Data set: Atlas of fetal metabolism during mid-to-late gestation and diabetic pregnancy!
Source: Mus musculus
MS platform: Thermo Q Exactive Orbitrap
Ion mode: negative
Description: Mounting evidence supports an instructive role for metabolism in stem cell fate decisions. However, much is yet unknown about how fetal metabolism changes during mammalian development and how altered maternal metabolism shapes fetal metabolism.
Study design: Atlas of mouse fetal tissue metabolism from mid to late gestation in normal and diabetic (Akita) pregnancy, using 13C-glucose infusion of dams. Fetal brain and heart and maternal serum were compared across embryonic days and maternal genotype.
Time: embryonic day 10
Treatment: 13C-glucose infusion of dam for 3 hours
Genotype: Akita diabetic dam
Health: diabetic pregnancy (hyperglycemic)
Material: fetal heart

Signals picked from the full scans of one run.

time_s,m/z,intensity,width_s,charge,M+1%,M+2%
397,184.933,3.7e4,94,-,-,-
397,333.995,3.5e4,43,-,-,-
397,419.009,2.9e4,14,-,-,-
397,123.901,2.5e4,71,-,-,-
400,316.004,2.4e5,20,-,-,-
400,318.002,2.4e5,20,-,-,-
400,325.095,2.3e5,16,-,-,-
400,211.001,1.4e5,30,-,-,-
400,279.053,1.3e5,13,-,-,-
400,142.916,1.1e5,16,-,-,-
400,140.918,1.0e5,16,-,-,-
400,317.109,9.4e4,16,-,-,-
400,135.025,6.5e4,16,-,-,-
400,324.098,5.8e4,13,-,-,-
400,331.115,4.5e4,13,-,-,-
400,346.118,3.2e4,14,-,-,-
400,184.952,3.2e4,53,-,-,-
400,95.004,2.4e4,56,-,-,-
400,408.110,2.2e4,14,-,-,-
404,216.954,1.7e5,13,-,-,-
404,214.956,1.6e5,13,-,-,-
404,187.091,1.5e5,23,-,-,-
404,303.002,1.2e5,16,-,-,-
404,330.862,1.1e5,16,-,-,-
404,332.859,9.8e4,16,-,-,-
404,135.047,9.2e4,34,-,-,-
404,135.071,7.8e4,26,-,-,-
404,182.899,7.5e4,42,-,-,-
404,345.104,6.0e4,17,-,-,-
404,253.884,5.7e4,16,-,-,-
404,255.882,5.7e4,13,-,-,-
404,210.004,5.2e4,16,-,-,-
404,271.067,4.9e4,13,-,-,-
404,135.007,4.6e4,34,-,-,-
404,166.061,4.3e4,23,-,-,-
404,184.081,4.2e4,20,-,-,-
404,808.119,3.1e4,16,-,-,-
404,456.131,3.1e4,13,-,-,-
404,403.556,2.6e4,17,-,-,-
404,257.042,2.1e4,13,-,-,-
